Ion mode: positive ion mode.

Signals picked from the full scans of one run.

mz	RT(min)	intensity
564.352	4.56	2.3e1
577.156	4.57	2.3e1
115.964	4.57	1.2e1
110.016	4.58	1.3e1
111.019	4.61	3.5e1
370.247	4.63	3.8e1
115.969	4.63	1.2e1
111.987	4.65	1.7e1
669.167	4.66	5.6e1
137.061	4.66	2.6e1
538.230	4.67	5.7e1
609.175	4.67	3.9e1
158.005	4.67	1.4e1
609.189	4.68	3.4e1
596.170	4.68	2.7e1
165.053	4.68	4.6e1
331.154	4.69	5.6e1
545.194	4.69	3.2e1
112.958	4.70	1.1e1
596.162	4.71	2.1e1
584.235	4.72	1.1e1
625.168	4.74	2.8e1
113.965	4.74	4.8e1
112.016	4.74	1.5e1
448.104	4.74	1.2e1
655.186	4.75	5.9e1
115.961	4.76	1.1e1
802.238	4.78	1.7e1
625.184	4.79	2.0e1
111.984	4.79	1.6e1
787.201	4.79	1.8e1
115.967	4.80	1.3e1
171.992	4.81	1.2e1
657.364	4.82	1.2e1
207.065	4.83	3.5e1
758.023	4.84	1.5e1
375.006	4.85	3.7e1
428.063	4.85	2.9e1
165.053	4.85	2.7e1
1654.347	4.85	2.3e1
1656.336	4.85	2.2e1
678.085	4.85	3.3e1
1655.378	4.85	3.1e1
624.278	4.85	1.5e1
800.211	4.86	4.2e1
1624.364	4.86	3.9e1
1596.354	4.86	2.1e1
1594.361	4.87	4.1e1
211.130	4.87	1.9e1
1541.414	4.88	2.7e1
1264.348	4.88	1.6e1
648.074	4.89	2.8e1
770.205	4.90	3.2e1
413.065	4.90	3.0e1
624.274	4.90	1.4e1
169.985	4.90	1.2e1
625.185	4.90	3.1e1
677.171	4.91	5.8e1
577.159	4.92	4.4e1
463.117	4.92	1.4e1
596.158	4.93	1.4e1
717.206	4.95	4.7e1
595.160	4.96	4.4e1
581.151	4.96	1.9e1
514.143	4.96	1.3e1
495.132	4.97	2.4e1
355.121	4.98	3.0e1
569.819	5.03	2.7e1
189.091	5.03	1.6e1
111.987	5.03	1.6e1
661.177	5.04	5.2e1
569.312	5.04	2.2e1
594.264	5.04	2.2e1
595.164	5.06	4.7e1
331.077	5.06	3.2e1
112.017	5.06	1.7e1
596.275	5.07	2.0e1
145.931	5.09	1.1e1
509.130	5.10	4.1e1
111.021	5.11	3.4e1
307.101	5.12	2.5e1
478.116	5.12	1.7e1
163.064	5.12	1.6e1
289.095	5.12	1.2e1
351.071	5.12	2.6e1
127.039	5.12	1.7e1
442.236	5.12	1.6e1
112.958	5.12	1.4e1
594.273	5.14	2.5e1
552.249	5.14	1.9e1
787.221	5.15	3.0e1
113.964	5.17	5.3e1
186.959	5.17	2.8e1
787.210	5.17	2.8e1
141.958	5.17	3.6e1
655.192	5.17	2.4e1
639.192	5.18	5.3e1
336.181	5.18	1.5e1
113.966	5.19	5.7e1
111.019	5.19	4.5e1
114.968	5.19	1.5e1
128.952	5.20	5.3e1
154.992	5.20	1.6e1
393.184	5.22	1.7e1
297.223	5.22	1.5e1
319.037	5.22	1.4e1
209.156	5.23	2.0e1
357.129	5.23	1.3e1
778.257	5.24	1.4e1
112.014	5.25	1.8e1
171.990	5.25	1.3e1
123.045	5.25	1.1e1
186.958	5.26	2.9e1
787.186	5.27	1.2e1
115.966	5.28	1.2e1
830.185	5.29	2.1e1
1533.314	5.29	2.0e1
355.091	5.29	1.2e1
1531.290	5.30	5.3e1
522.245	5.30	4.3e1
525.121	5.30	4.2e1
794.313	5.30	1.5e1
515.124	5.31	3.2e1
636.049	5.31	2.0e1
898.128	5.31	1.6e1
330.074	5.32	1.7e1
845.221	5.34	3.4e1
186.955	5.34	2.6e1
133.103	5.34	1.9e1
100.505	5.35	1.3e1
353.081	5.36	1.3e1
145.928	5.37	1.2e1
110.016	5.38	1.5e1
185.115	5.40	2.6e1
835.265	5.40	2.5e1
130.968	5.42	5.5e1
141.962	5.42	3.4e1
520.235	5.42	1.7e1
775.207	5.44	1.9e1
112.017	5.44	1.9e1
465.221	5.44	1.5e1
141.958	5.46	3.8e1
659.195	5.48	5.0e1
509.141	5.49	2.0e1
741.199	5.50	1.5e1
829.187	5.52	1.2e1
672.196	5.53	2.6e1
112.013	5.53	1.8e1
736.214	5.53	1.4e1
110.018	5.53	1.3e1
756.279	5.54	1.4e1
711.187	5.55	4.8e1
835.254	5.55	2.3e1
557.167	5.56	3.6e1
715.192	5.56	2.4e1
801.222	5.57	3.9e1
186.956	5.58	2.8e1
271.197	5.58	1.2e1
128.951	5.61	5.6e1
497.207	5.61	1.9e1
141.962	5.61	3.3e1
114.968	5.61	1.6e1
112.014	5.62	2.0e1
599.302	5.65	3.6e1
519.252	5.66	1.2e1
110.018	5.67	1.4e1
169.974	5.67	1.3e1
659.167	5.70	3.2e1
711.188	5.71	5.4e1
186.960	5.72	3.4e1
568.174	5.72	2.2e1
111.983	5.72	2.2e1
493.137	5.72	3.1e1
112.014	5.72	1.9e1
771.213	5.74	5.4e1
774.270	5.74	1.5e1
331.083	5.78	5.3e1
467.049	5.78	1.5e1
115.966	5.79	1.9e1
580.132	5.80	3.4e1
169.983	5.81	1.2e1
111.982	5.82	2.4e1
468.240	5.83	2.6e1
719.211	5.83	2.5e1
759.209	5.83	5.9e1
141.960	5.86	3.9e1
1293.832	5.86	2.2e1
186.956	5.87	2.8e1
1209.618	5.89	1.4e1
121.028	5.89	1.7e1
237.955	5.90	3.1e1
154.988	5.92	1.6e1
1279.288	5.95	3.4e1
186.958	5.98	4.1e1
687.190	5.98	3.1e1
111.981	5.98	1.9e1
112.016	5.99	2.4e1
110.018	6.00	1.4e1
156.970	6.00	1.3e1
169.978	6.00	1.6e1
154.991	6.04	1.7e1
186.955	6.05	3.7e1
353.090	6.05	1.9e1
599.125	6.05	1.8e1
112.960	6.05	1.3e1
776.208	6.07	1.9e1
557.153	6.07	1.3e1
241.888	6.08	1.1e1
515.125	6.10	1.4e1
114.971	6.10	1.1e1
113.964	6.11	6.3e1
671.190	6.11	2.9e1
672.209	6.11	2.2e1
331.079	6.11	2.1e1
145.932	6.11	1.5e1
629.133	6.12	3.1e1
711.192	6.12	2.1e1
110.017	6.13	1.8e1
111.986	6.14	1.5e1
139.990	6.15	1.2e1
141.960	6.16	3.8e1
169.981	6.18	1.5e1
115.963	6.19	1.6e1
171.999	6.21	1.2e1
141.958	6.23	4.5e1
342.314	6.23	1.9e1
139.985	6.24	1.2e1
112.956	6.26	1.4e1
689.196	6.28	5.5e1
169.976	6.28	1.8e1
115.967	6.30	1.9e1
331.081	6.30	1.7e1
154.991	6.30	1.4e1
159.962	6.30	1.2e1
179.143	6.31	3.8e1
161.132	6.31	1.6e1
430.132	6.32	5.3e1
399.199	6.32	4.7e1
683.364	6.32	1.4e1
481.314	6.32	1.3e1
430.123	6.34	4.7e1
669.184	6.36	5.5e1
154.996	6.36	1.3e1
115.965	6.37	1.6e1
100.507	6.37	1.4e1
158.004	6.37	1.2e1
112.964	6.38	1.5e1
832.160	6.38	2.2e1
113.962	6.39	5.3e1
810.275	6.39	3.1e1
177.056	6.39	2.5e1
1579.450	6.39	2.1e1
879.174	6.39	1.3e1
806.196	6.40	1.9e1
807.182	6.40	1.7e1
874.178	6.41	4.2e1
817.193	6.41	1.6e1
171.994	6.43	1.4e1
110.017	6.45	1.6e1
115.962	6.47	1.7e1
303.881	6.47	1.2e1
419.097	6.49	4.1e1
762.219	6.49	1.5e1
729.201	6.49	2.0e1
171.991	6.50	1.2e1
115.964	6.52	1.4e1
100.508	6.54	1.1e1
169.979	6.58	1.9e1
112.956	6.60	1.1e1
549.307	6.60	3.1e1
769.356	6.61	1.6e1
315.234	6.62	2.5e1
186.957	6.63	4.2e1
159.965	6.65	1.3e1
114.969	6.66	1.7e1
800.286	6.66	1.1e1
115.966	6.69	1.9e1
114.973	6.75	1.3e1
171.993	6.76	1.5e1
112.015	6.77	3.0e1
100.508	6.78	1.7e1
821.216	6.80	1.2e1
156.966	6.82	2.0e1
169.977	6.82	1.9e1
115.964	6.87	2.1e1
112.959	6.89	1.5e1
110.020	6.90	1.5e1
110.018	6.92	2.1e1
100.508	6.96	1.3e1
154.991	6.98	1.2e1
159.967	6.98	1.5e1
143.957	6.98	1.3e1
497.146	6.99	4.4e1
809.230	6.99	1.2e1
599.310	7.02	3.4e1
139.990	7.04	1.7e1
110.018	7.05	1.9e1
714.060	7.06	3.0e1
186.954	7.07	3.4e1
426.019	7.08	1.2e1
111.983	7.09	2.6e1
430.001	7.09	2.0e1
169.980	7.09	1.8e1
115.963	7.09	1.6e1
112.961	7.10	1.1e1
139.992	7.11	1.3e1
385.148	7.14	5.8e1
680.432	7.14	2.7e1
167.146	7.14	1.5e1
100.509	7.14	1.5e1
266.058	7.15	6.0e1
679.443	7.15	4.6e1
135.116	7.15	1.5e1
681.412	7.15	1.3e1
360.273	7.15	4.4e1
387.151	7.15	1.9e1
133.097	7.15	1.7e1
346.263	7.15	1.5e1
149.133	7.17	4.7e1
505.344	7.17	1.7e1
346.263	7.17	1.5e1
111.523	7.17	1.4e1
383.151	7.18	5.4e1
712.384	7.18	3.6e1
307.081	7.18	2.5e1
115.963	7.18	1.8e1
196.139	7.18	1.8e1
154.988	7.18	1.6e1
557.171	7.19	1.9e1
497.142	7.20	3.2e1
171.997	7.23	1.8e1
141.958	7.25	3.4e1
659.139	7.27	1.5e1
139.992	7.27	1.3e1
258.888	7.29	1.6e1
169.980	7.31	1.6e1
114.968	7.31	1.4e1
528.154	7.33	4.2e1
111.983	7.34	2.9e1
115.966	7.36	2.4e1
331.082	7.36	1.4e1
186.959	7.37	3.7e1
154.992	7.38	1.9e1
111.522	7.38	1.1e1
467.271	7.39	1.4e1
401.177	7.41	1.9e1
128.952	7.42	5.6e1
139.987	7.45	1.6e1
141.961	7.46	4.3e1
186.956	7.47	3.8e1
112.960	7.47	1.6e1
145.932	7.47	1.2e1
169.982	7.49	1.7e1
251.125	7.49	1.4e1
283.060	7.50	1.6e1
165.127	7.51	3.2e1
147.118	7.51	3.0e1
141.963	7.52	3.6e1
323.084	7.52	2.1e1
612.291	7.55	2.6e1
613.294	7.55	2.2e1
719.414	7.55	1.6e1
718.415	7.56	2.1e1
386.169	7.56	1.8e1
123.116	7.56	1.1e1
377.313	7.57	1.8e1
167.144	7.57	1.5e1
135.119	7.57	1.4e1
387.167	7.58	3.6e1
308.091	7.58	1.5e1
366.146	7.58	5.5e1
171.992	7.59	1.5e1
278.216	7.60	3.4e1
196.144	7.60	2.2e1
389.164	7.60	1.9e1
278.222	7.61	3.5e1
196.139	7.62	1.9e1
387.160	7.63	3.3e1
717.414	7.64	4.8e1
177.127	7.64	2.8e1
389.157	7.64	1.7e1
385.165	7.64	5.8e1
719.404	7.64	2.3e1
159.115	7.64	2.0e1
135.115	7.65	2.2e1
133.102	7.66	2.7e1
186.958	7.67	3.3e1
121.101	7.67	1.7e1
105.072	7.67	1.5e1
137.131	7.68	2.4e1
270.083	7.68	2.0e1
749.298	7.69	1.3e1
198.158	7.69	1.2e1
270.089	7.70	1.5e1
180.145	7.72	4.1e1
484.247	7.72	1.9e1
121.102	7.72	1.6e1
467.267	7.73	1.7e1
271.083	7.74	5.2e1
162.135	7.74	3.9e1
